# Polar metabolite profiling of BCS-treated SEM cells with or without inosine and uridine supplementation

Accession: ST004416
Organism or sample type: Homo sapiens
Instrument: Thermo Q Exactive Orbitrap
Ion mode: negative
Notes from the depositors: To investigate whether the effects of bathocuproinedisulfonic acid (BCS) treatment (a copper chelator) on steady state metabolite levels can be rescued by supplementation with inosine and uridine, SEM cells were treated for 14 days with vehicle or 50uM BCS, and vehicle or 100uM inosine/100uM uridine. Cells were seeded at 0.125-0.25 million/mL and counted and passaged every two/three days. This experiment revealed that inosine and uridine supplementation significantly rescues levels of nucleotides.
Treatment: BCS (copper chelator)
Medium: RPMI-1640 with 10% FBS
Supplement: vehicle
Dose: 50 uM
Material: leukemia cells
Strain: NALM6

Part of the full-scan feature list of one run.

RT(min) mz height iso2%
9.48 116.037 2.8e5 -
9.48 396.971 2.8e5 -
9.48 633.026 2.7e5 -
9.48 602.987 2.7e5 -
9.48 439.050 2.6e5 -
9.48 455.085 2.4e5 -
9.48 437.018 2.0e5 -
9.48 156.003 1.8e5 -
9.48 152.997 1.5e5 -
9.50 233.011 5.0e5 -
9.50 165.030 3.9e5 -
9.50 76.012 3.9e5 -
9.50 362.993 2.7e5 -
9.50 129.032 2.6e5 -
9.50 142.016 1.7e5 -
9.52 229.012 7.7e5 -
9.52 312.060 4.1e5 -
9.52 304.991 3.3e5 -
9.52 426.069 2.1e5 -
9.52 275.013 1.8e5 -
9.52 367.973 1.5e5 -
9.52 405.048 1.4e5 -
9.52 278.060 1.3e5 -
9.52 162.021 1.1e5 -
9.52 88.040 1.1e5 -
9.52 184.026 1.0e5 -
9.54 164.029 1.3e6 -
9.54 78.959 1.0e6 -
9.54 88.988 6.4e5 -
9.54 161.010 6.3e5 -
9.54 261.109 5.4e5 -
9.54 189.022 3.8e5 -
9.54 291.036 1.6e5 -
9.54 213.977 1.1e5 -
9.54 381.981 1.1e5 -
9.54 363.056 1.0e5 -
9.56 307.007 8.5e5 -
9.56 559.097 3.7e5 -
9.56 372.003 3.6e5 -
9.56 256.236 2.7e5 -
9.56 520.963 1.7e5 -
9.56 171.031 1.6e5 -
9.58 201.005 1.4e6 -
9.58 288.996 1.1e6 -
9.58 366.068 2.1e5 -
9.58 304.982 1.8e5 -
9.58 533.205 1.2e5 -
9.58 245.007 1.2e5 -
9.58 181.027 1.1e5 -
9.58 171.989 8.7e4 -
9.60 245.971 1.3e6 -
9.60 71.014 1.1e6 -
9.60 467.045 3.9e5 -
9.60 451.050 3.0e5 -
9.60 147.026 3.0e5 -
9.60 147.038 2.5e5 -
9.60 285.025 1.9e5 -
9.60 513.090 1.5e5 -
9.60 369.987 1.4e5 -
9.60 175.089 1.2e5 -
9.60 137.036 1.2e5 -
9.60 248.972 1.1e5 -
9.62 168.985 6.5e5 -
9.62 176.937 3.2e5 -
9.62 294.083 2.5e5 -
9.62 469.060 2.5e5 -
9.62 223.025 2.0e5 -
9.62 174.965 1.7e5 -
9.62 144.032 1.5e5 -
9.62 247.967 1.2e5 -
9.62 310.979 1.2e5 -
9.62 296.983 1.1e5 -
9.62 365.073 9.8e4 -
9.62 540.089 9.7e4 -
9.62 458.040 9.1e4 -
9.62 181.015 8.9e4 -
9.64 279.036 2.2e5 -
9.64 356.999 1.6e5 -
9.64 276.987 1.3e5 -
9.64 276.073 1.3e5 -
9.64 359.026 1.3e5 -
9.64 260.992 1.2e5 -
9.64 200.987 1.2e5 -
9.64 185.113 1.1e5 -
9.64 248.979 1.1e5 -
9.64 410.102 1.0e5 -
9.66 333.059 1.5e6 -
9.66 382.052 2.1e5 -
9.66 294.993 1.7e5 -
9.66 202.037 1.7e5 -
9.66 134.026 8.8e4 -
9.68 78.959 1.4e6 -
9.68 88.988 6.2e5 -
9.68 578.960 5.6e5 -
9.68 384.081 4.5e5 -
9.68 194.947 2.8e5 -
9.68 216.929 1.4e5 -
9.68 453.993 1.3e5 -
9.68 151.982 1.1e5 -
9.68 156.014 1.0e5 -
9.69 407.083 2.9e5 -
9.69 175.036 2.1e5 -
9.69 364.041 1.7e5 -
9.69 442.074 1.6e5 -
9.69 379.965 1.3e5 -
9.69 174.948 1.2e5 -
9.69 197.997 1.2e5 -
9.71 100.040 7.6e5 -
9.71 203.021 1.0e5 -
9.73 71.014 1.0e6 -
9.73 492.942 3.7e5 -
9.73 205.000 3.0e5 -
9.73 121.042 1.3e5 -
9.73 201.022 1.2e5 -
9.73 181.993 1.1e5 -
9.73 459.078 8.5e4 -
9.75 394.031 1.8e6 -
9.75 133.010 3.9e5 -
9.75 593.189 3.4e5 -
9.75 406.043 1.5e5 -
9.75 422.075 1.4e5 -
9.75 168.031 1.2e5 -
9.77 112.990 1.1e6 -
9.77 369.031 2.9e5 -
9.77 410.987 2.0e5 -
9.77 491.048 1.6e5 -
9.77 489.993 1.4e5 -
9.77 101.004 8.3e4 -
9.77 119.019 7.6e4 -
9.79 376.021 1.6e6 -
9.79 332.031 1.4e6 -
9.79 350.042 1.2e6 -
9.79 201.039 2.1e5 -
9.79 91.022 1.3e5 -
9.79 367.070 1.0e5 -
9.79 137.029 1.0e5 -
9.79 207.010 7.0e4 -
9.81 317.032 1.2e6 -
9.81 274.025 9.0e5 -
9.81 337.041 8.8e5 -
9.81 445.053 4.7e5 -
9.81 159.012 3.0e5 -
9.81 304.036 2.8e5 -
9.81 509.059 2.5e5 -
9.81 247.027 2.3e5 -
9.81 279.072 1.9e5 -
9.81 281.051 1.6e5 -
9.81 407.063 1.6e5 -
9.81 84.009 1.6e5 -
9.81 308.992 1.3e5 -
9.81 107.025 1.0e5 -
9.81 248.973 9.6e4 -
9.83 318.015 1.3e6 -
9.83 161.047 1.3e6 -
9.83 309.046 3.9e5 -
9.83 239.078 3.0e5 -
9.83 141.021 2.9e5 -
9.83 345.058 2.9e5 -
9.83 203.001 2.4e5 -
9.83 483.080 1.7e5 -
9.83 394.043 1.3e5 -
9.83 139.024 1.3e5 -
9.83 352.982 1.1e5 -
9.83 312.172 1.0e5 -
9.83 549.089 1.0e5 -
9.83 276.041 9.8e4 -
9.83 425.094 9.8e4 -
9.85 361.022 1.9e6 -
9.85 305.032 1.0e6 -
9.85 362.005 5.5e5 -
9.85 360.026 4.3e5 -
9.85 481.064 4.2e5 -
9.85 273.073 3.6e5 -
9.85 125.026 3.4e5 -
9.85 316.036 3.3e5 -
9.85 277.038 3.3e5 -
9.85 315.017 2.6e5 -
9.85 564.963 2.2e5 -
9.85 347.002 2.1e5 -
9.85 238.979 2.0e5 -
9.85 437.074 1.8e5 -
9.85 131.017 1.6e5 -
9.85 365.018 1.2e5 -
9.85 379.007 1.2e5 -
9.85 199.026 1.1e5 -
9.85 221.067 9.5e4 -
9.85 182.060 8.7e4 -
9.87 106.024 2.9e5 -
9.87 359.007 2.4e5 -
9.87 465.069 2.4e5 -
9.87 507.043 2.3e5 -
9.87 373.022 2.2e5 -
9.87 579.101 1.8e5 -
9.87 215.033 1.4e5 -
9.87 212.998 1.4e5 -
9.87 463.073 1.3e5 -
9.87 479.048 1.2e5 -
9.87 288.975 9.7e4 -
9.87 365.975 8.2e4 -
9.87 162.021 7.9e4 -
9.89 365.036 1.0e6 -
9.89 521.059 5.5e5 -
9.89 461.057 3.7e5 58
9.89 467.085 3.7e5 -
9.89 477.068 3.1e5 -
9.89 493.064 2.9e5 -
9.89 321.027 2.7e5 -
9.89 259.046 2.0e5 -
9.89 229.036 1.9e5 -
9.89 538.073 1.3e5 -
9.89 195.031 1.3e5 -
9.89 520.063 1.2e5 -
9.89 334.047 1.0e5 -
9.91 321.046 1.3e6 -
9.91 289.033 1.0e6 -
9.91 185.010 2.2e5 -
9.91 157.015 2.1e5 -
9.91 122.992 2.0e5 -
9.91 307.030 1.9e5 -
9.91 395.063 1.9e5 -
9.91 319.031 1.8e5 -
9.91 426.938 1.5e5 -
9.91 540.072 9.6e4 -
9.93 295.885 2.2e5 -
9.93 178.993 1.9e5 -
9.93 442.087 1.5e5 -
9.93 132.032 1.3e5 -
9.93 466.089 1.2e5 -
9.93 421.024 1.0e5 -
9.95 323.062 1.5e6 -
9.95 303.036 9.2e5 -
9.95 537.054 7.1e5 -
9.95 389.017 5.4e5 -
9.95 409.032 3.7e5 -
9.95 326.973 2.3e5 -
9.95 297.883 2.1e5 -
9.95 536.058 1.9e5 -
9.95 143.109 1.5e5 -
9.95 388.021 1.5e5 -
9.95 121.042 1.4e5 -
9.95 100.986 1.4e5 -
9.95 227.202 1.0e5 -
9.97 283.264 4.6e5 -
9.97 148.995 1.7e5 -
9.97 213.041 1.5e5 -
9.97 168.014 1.4e5 -
9.97 111.021 9.0e4 -
9.99 497.055 2.1e5 -
9.99 451.073 1.1e5 -
10.00 459.000 6.4e5 -
10.00 531.083 2.2e5 -
10.02 426.031 9.4e5 -
10.02 423.060 7.9e5 -
10.02 422.050 4.1e5 -
10.02 602.987 3.5e5 -
10.02 249.062 2.5e5 -
10.02 522.975 1.4e5 -
10.04 307.048 1.3e6 -
10.04 217.036 1.0e6 -
10.04 207.004 7.2e5 -
10.04 273.025 4.4e5 -
10.04 278.056 3.5e5 -
10.04 452.992 2.7e5 -
10.04 535.037 2.5e5 -
10.04 247.046 2.5e5 -
10.04 117.016 1.9e5 -
10.06 105.758 5.3e5 -
10.06 135.014 4.5e5 -
10.06 422.786 3.6e5 -
10.06 536.959 3.2e5 -
10.06 713.504 2.0e5 -
10.06 76.012 1.5e5 -
10.06 105.509 1.4e5 -
10.08 157.013 9.5e5 -
10.08 332.062 8.5e5 -
10.08 261.025 5.6e5 -
10.10 438.982 1.7e6 -
10.10 72.993 1.2e6 -
10.10 71.014 6.2e5 -
10.10 423.255 5.0e5 -
10.10 311.062 5.0e5 -
10.10 422.797 3.6e5 -
10.10 422.967 2.7e5 -
10.10 417.042 2.2e5 -
10.10 171.031 2.0e5 -
10.10 99.007 2.0e5 -
10.12 228.997 1.2e6 -
10.12 534.969 9.2e5 -
10.12 565.048 8.3e5 -
10.12 89.006 5.0e5 -
10.12 319.044 5.0e5 -
10.12 122.026 4.8e5 -
10.12 423.078 3.6e5 -
10.12 527.066 3.0e5 -
10.12 101.005 2.7e5 -
10.12 86.025 2.3e5 -
10.12 101.003 2.1e5 -
10.12 290.008 2.0e5 -
10.12 86.001 1.9e5 -
10.14 134.990 1.8e6 -
10.14 135.074 1.8e6 -
10.14 87.009 1.5e6 -
10.14 647.006 1.5e6 -
10.14 135.023 8.4e5 -
10.14 195.052 4.4e5 -
10.14 207.096 3.4e5 -
10.14 362.993 2.5e5 -
10.14 517.474 1.8e5 -
10.16 367.486 1.0e6 -
10.16 112.989 9.1e5 -
10.16 207.027 5.9e5 -
10.16 228.984 3.9e5 -
10.16 206.935 3.6e5 -
10.16 421.996 3.3e5 -
10.16 427.027 2.9e5 -
10.16 207.093 2.3e5 -
10.16 744.086 2.2e5 -
10.16 218.024 2.1e5 -
10.16 81.778 1.8e5 -
10.16 308.051 1.8e5 -
10.18 135.038 1.4e6 -
10.18 207.007 7.2e5 -
10.18 416.040 6.9e5 -
10.18 174.014 1.5e5 -
10.20 279.052 1.1e6 -
10.20 289.115 7.6e5 -
10.20 422.984 6.2e5 -
10.20 135.048 4.7e5 -
10.20 306.051 3.6e5 -
10.20 587.979 3.0e5 -
10.20 88.986 3.0e5 -
10.20 135.016 2.8e5 -
10.20 207.002 2.7e5 -
10.20 757.967 2.0e5 -
10.20 281.463 1.8e5 -
10.20 965.988 1.4e5 -
10.22 175.037 1.2e6 -
10.22 78.959 9.6e5 -
10.22 267.036 3.8e5 -
10.22 497.137 3.0e5 -
10.22 104.036 1.6e5 -
10.22 100.986 1.3e5 -
10.24 264.474 1.0e6 -
10.24 379.067 9.6e5 -
10.24 392.903 6.0e5 -
10.24 362.051 6.0e5 -
10.24 545.968 3.7e5 -
10.24 423.248 3.3e5 -
10.24 258.985 1.9e5 -
10.24 81.778 1.5e5 -
10.26 134.049 7.9e5 -
10.26 424.055 5.8e5 -
10.26 516.974 3.5e5 -
10.26 402.995 2.0e5 -
10.26 158.923 1.2e5 -
10.27 148.995 1.4e5 -
10.27 128.008 1.3e5 -
10.29 483.043 3.6e5 -
10.29 423.069 2.8e5 -
10.29 367.987 2.6e5 -
10.29 158.926 2.6e5 -
10.29 91.022 1.3e5 -
10.31 530.959 2.1e5 -
10.31 130.016 1.6e5 -
10.33 364.041 1.3e6 -
10.33 155.000 8.0e5 -
10.33 154.016 7.2e5 -
10.33 308.978 3.7e5 -
10.33 135.043 2.0e5 -
10.33 73.029 2.0e5 -
10.33 426.937 2.0e5 -
10.33 363.068 1.7e5 -
10.33 394.951 1.4e5 -
10.35 309.046 1.5e6 -
10.35 72.993 6.4e5 -
10.35 397.964 2.8e5 -
10.35 164.029 2.4e5 -
10.35 350.976 1.7e5 -
10.35 425.055 1.5e5 -
10.35 295.067 1.2e5 -
10.35 76.012 1.1e5 -
10.37 158.011 4.3e5 -
10.37 704.004 2.7e5 -
10.37 275.013 1.8e5 -
10.37 317.015 1.4e5 -
10.37 229.987 1.3e5 -
10.37 425.058 1.2e5 -
10.39 88.040 5.1e5 -
10.39 405.040 1.6e5 -
10.39 190.037 1.5e5 -
10.39 135.045 1.4e5 -
10.39 407.083 1.4e5 -
10.39 396.971 1.3e5 -
10.39 260.992 1.2e5 -
10.39 276.987 8.6e4 -
10.41 259.022 9.4e5 -
10.41 114.021 3.0e5 -
10.41 372.003 2.5e5 -
10.41 349.054 2.3e5 -
10.41 241.012 2.3e5 -
